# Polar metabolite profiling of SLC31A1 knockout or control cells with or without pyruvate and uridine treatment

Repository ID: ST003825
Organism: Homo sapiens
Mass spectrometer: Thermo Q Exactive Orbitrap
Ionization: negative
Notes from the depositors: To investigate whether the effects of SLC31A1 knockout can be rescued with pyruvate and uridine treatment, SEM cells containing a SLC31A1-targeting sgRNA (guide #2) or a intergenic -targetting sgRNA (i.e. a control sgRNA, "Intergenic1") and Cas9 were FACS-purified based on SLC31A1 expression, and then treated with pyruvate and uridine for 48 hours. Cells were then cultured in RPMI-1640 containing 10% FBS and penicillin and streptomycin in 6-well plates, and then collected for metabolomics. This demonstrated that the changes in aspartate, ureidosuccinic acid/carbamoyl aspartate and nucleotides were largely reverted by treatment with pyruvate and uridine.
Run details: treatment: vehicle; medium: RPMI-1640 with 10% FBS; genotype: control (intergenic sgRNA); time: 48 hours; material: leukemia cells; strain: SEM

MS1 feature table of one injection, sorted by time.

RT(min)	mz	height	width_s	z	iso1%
4.05	197.006	1.2e6	10	-	-
4.07	261.011	4.2e5	9	-	-
4.08	201.997	1.2e6	9	-	-
4.10	255.235	5.0e5	13	-	-
4.10	286.971	1.1e6	13	-	-
4.13	94.981	1.4e6	12	-	-
4.13	233.977	1.3e6	7	-	-
4.13	76.748	1.0e6	7	-	-
4.15	261.229	8.2e5	7	-	-
4.15	138.942	1.1e6	12	-	-
4.18	228.997	1.3e6	9	-	-
4.18	275.013	1.2e6	28	-	-
4.20	227.012	1.3e6	6	-	-
4.20	306.840	1.0e6	16	-	-
4.25	146.007	1.2e6	6	-	-
4.25	176.017	1.1e6	6	-	-
4.28	246.985	1.3e6	9	-	-
4.28	139.030	1.2e6	15	-	-
4.32	261.229	8.4e5	6	-	-
4.33	307.128	1.2e6	25	-	-
4.34	350.953	7.7e5	7	-	-
4.35	206.990	1.1e6	6	-	-
4.35	244.008	1.1e6	4	-	-
4.37	156.001	1.3e6	7	-	-
4.37	76.748	1.1e6	12	-	-
4.37	150.002	1.1e6	6	-	-
4.45	243.989	1.4e6	52	-	-
4.45	138.942	1.2e6	10	-	-
4.47	307.134	1.1e6	6	-	-
4.55	147.015	1.4e6	6	-	-
4.57	261.229	9.1e5	15	-	-
4.57	138.968	1.3e6	6	-	-
4.57	244.008	1.1e6	9	-	-
4.59	260.013	1.0e6	6	-	-
4.60	173.007	1.2e6	6	-	-
4.60	263.991	7.7e5	6	-	-
4.67	88.106	1.4e6	7	-	-
4.67	258.873	9.7e5	9	-	-
4.71	258.034	1.1e6	7	-	-
4.72	228.997	1.2e6	4	-	-
4.72	307.128	1.1e6	3	-	-
4.74	138.942	1.4e6	16	-	-
4.74	78.906	1.4e6	52	-	-
4.77	289.982	9.9e5	4	-	-
4.79	76.748	1.3e6	21	-	-
4.84	350.953	1.1e6	6	-	-
4.87	399.962	1.0e6	4	-	-
4.89	273.961	9.9e5	27	-	-
4.89	200.984	1.4e6	9	-	-
4.89	618.958	1.1e6	8	-	-
4.92	306.843	1.5e6	57	-	-
4.92	286.971	1.5e6	5	-	-
4.94	263.974	8.3e5	7	-	-
5.06	78.906	1.4e6	12	-	-
5.06	156.996	1.1e6	7	-	-
5.11	194.011	9.6e5	6	-	-
5.14	286.971	1.1e6	8	-	-
5.16	259.955	9.8e5	7	-	-
5.16	259.949	9.1e5	10	-	-
5.21	167.988	1.4e6	7	-	-
5.23	229.962	1.3e6	49	-	-
5.23	395.927	1.1e6	10	-	-
5.24	154.048	1.0e6	15	-	-
5.26	78.906	1.3e6	13	-	-
5.26	175.982	1.3e6	13	-	-
5.26	153.946	1.2e6	19	-	-
5.28	270.042	1.4e6	13	-	-
5.29	178.987	9.2e5	12	-	-
5.31	277.009	1.3e6	6	-	-
5.31	259.095	9.2e5	5	-	-
5.34	364.991	1.4e6	15	-	-
5.34	168.046	1.2e6	9	-	-
5.34	306.844	9.2e5	3	-	-
5.36	122.025	1.2e6	40	-	-
5.36	230.008	8.5e5	4	-	-
5.38	217.021	1.5e6	13	-	-
5.38	135.056	1.3e6	18	-	-
5.38	152.985	1.2e6	12	-	-
5.38	241.974	9.8e5	4	-	-
5.38	242.005	5.0e5	6	-	-
5.40	246.023	1.0e6	29	-	-
5.41	150.002	1.2e6	15	-	-
5.41	230.008	6.7e5	8	-	-
5.43	261.062	6.0e5	27	-	-
5.43	396.177	3.2e5	3	-	-
5.45	394.745	1.3e6	5	-	-
5.46	126.968	1.4e6	24	-	-
5.46	87.996	7.6e5	7	-	-
5.46	138.968	4.9e5	10	-	-
5.48	147.015	6.2e5	6	-	-
5.48	147.020	5.6e5	6	-	-
5.51	159.030	1.0e6	19	-	-
5.51	292.965	8.4e5	28	-	-
5.51	173.007	7.8e5	6	-	-
5.51	205.974	7.0e5	15	-	-
5.51	618.958	5.2e5	6	-	-
5.53	395.190	8.3e5	9	-	-
5.53	179.996	1.0e6	18	-	-
5.53	94.996	9.9e5	7	-	-
5.53	222.982	9.4e5	11	-	-
5.53	243.985	5.7e5	9	-	-
5.53	200.013	5.7e5	9	-	-
5.53	88.107	4.3e5	7	-	-
5.53	458.909	3.1e5	6	-	-
5.55	258.019	8.4e5	18	-	-
5.55	594.979	8.2e5	33	-	-
5.56	428.934	1.3e6	34	-	-
5.56	307.004	1.2e6	9	-	-
5.58	246.985	2.5e5	9	-	-
5.58	145.014	8.1e5	12	-	-
5.58	198.002	6.4e5	10	-	-
5.58	595.992	3.2e5	4	-	-
5.60	277.992	1.2e6	31	-	-
5.60	303.957	3.0e5	7	-	-
5.61	395.995	9.3e5	6	-	-
5.61	154.995	8.5e5	12	-	-
5.61	259.970	7.8e5	10	-	-
5.63	262.984	6.4e5	6	-	-
5.63	429.936	4.0e5	10	-	-
5.66	230.008	5.6e5	6	-	-
5.66	283.264	4.3e5	12	-	-
5.68	338.958	8.2e5	28	-	-
5.68	228.951	6.8e5	9	-	-
5.68	197.481	4.9e5	7	-	-
5.68	587.995	4.1e5	31	-	-
5.68	257.865	3.9e5	6	-	-
5.70	394.744	7.7e5	5	-	-
5.70	214.995	5.6e5	7	-	-
5.70	244.007	2.8e5	6	-	-
5.72	396.909	4.0e5	6	-	-
5.73	85.029	1.4e6	26	-	-
5.73	127.004	5.8e5	15	-	-
5.73	377.054	4.3e5	15	-	-
5.75	394.764	1.1e6	21	-	-
5.75	152.985	9.0e5	29	-	-
5.75	152.984	8.9e5	13	-	-
5.75	154.996	8.0e5	19	-	-
5.75	139.985	5.5e5	24	-	-
5.75	147.020	4.5e5	9	-	-
5.75	75.009	4.4e5	6	-	-
5.75	230.009	3.9e5	6	-	-
5.78	83.014	6.4e5	26	-	-
5.78	415.010	5.8e5	25	-	-
5.78	352.981	5.2e5	12	-	-
5.80	395.167	1.2e6	7	-	-
5.80	257.937	5.5e5	22	-	-
5.80	258.089	1.3e6	7	-	-
5.80	258.000	1.2e6	9	-	-
5.83	102.020	1.3e6	26	-	-
5.83	391.034	1.2e6	16	-	-
5.83	87.996	9.0e5	7	-	-
5.83	154.003	6.6e5	35	-	-
5.83	795.941	5.6e5	7	-	-
5.83	198.002	5.3e5	19	-	-
5.83	347.027	5.0e5	13	-	-
5.83	306.843	3.7e5	19	-	-
5.85	458.909	2.8e5	8	-	-
5.85	115.004	5.1e5	16	-	-
5.85	165.041	4.6e5	10	-	-
5.85	200.013	3.4e5	6	-	-
5.88	395.941	7.1e5	29	-	-
5.88	121.030	5.6e5	21	-	-
5.88	214.995	5.1e5	19	-	-
5.88	175.486	4.0e5	9	-	-
5.88	167.988	3.5e5	9	-	-
5.88	234.985	3.2e5	6	-	-
5.88	78.906	3.1e5	13	-	-
5.89	258.099	4.2e5	10	-	-
5.90	87.009	6.9e5	22	-	-
5.90	410.960	4.1e5	8	-	-
5.90	286.920	3.0e5	9	-	-
5.92	307.023	6.3e5	49	-	-
5.92	248.973	2.5e5	6	-	-
5.94	396.176	2.5e5	7	-	-
5.95	87.996	7.5e5	9	-	-
5.95	154.015	7.1e5	12	-	-
5.95	352.981	4.4e5	18	-	-
5.95	235.978	2.7e5	7	-	-
5.97	258.000	1.1e6	7	-	-
5.97	154.996	1.1e6	10	-	-
5.97	409.045	5.2e5	22	-	-
5.97	122.007	4.6e5	6	-	-
5.97	88.107	4.1e5	15	-	-
6.00	259.970	5.8e5	22	-	-
6.00	258.088	5.3e5	10	-	-
6.00	214.987	5.3e5	13	-	-
6.00	212.018	4.5e5	7	-	-
6.00	189.992	4.2e5	9	-	-
6.00	149.998	2.8e5	6	-	-
6.00	88.106	2.7e5	7	-	-
6.02	395.036	1.5e6	9	-	-
6.02	395.051	9.5e5	9	-	-
6.02	228.951	3.9e5	10	-	-
6.02	179.996	3.3e5	19	-	-
6.05	87.996	6.5e5	6	-	-
6.05	399.961	3.4e5	9	-	-
6.07	257.938	2.9e5	10	-	-
6.07	258.092	1.1e6	16	-	-
6.07	152.985	7.3e5	19	-	-
6.07	87.009	5.4e5	13	-	-
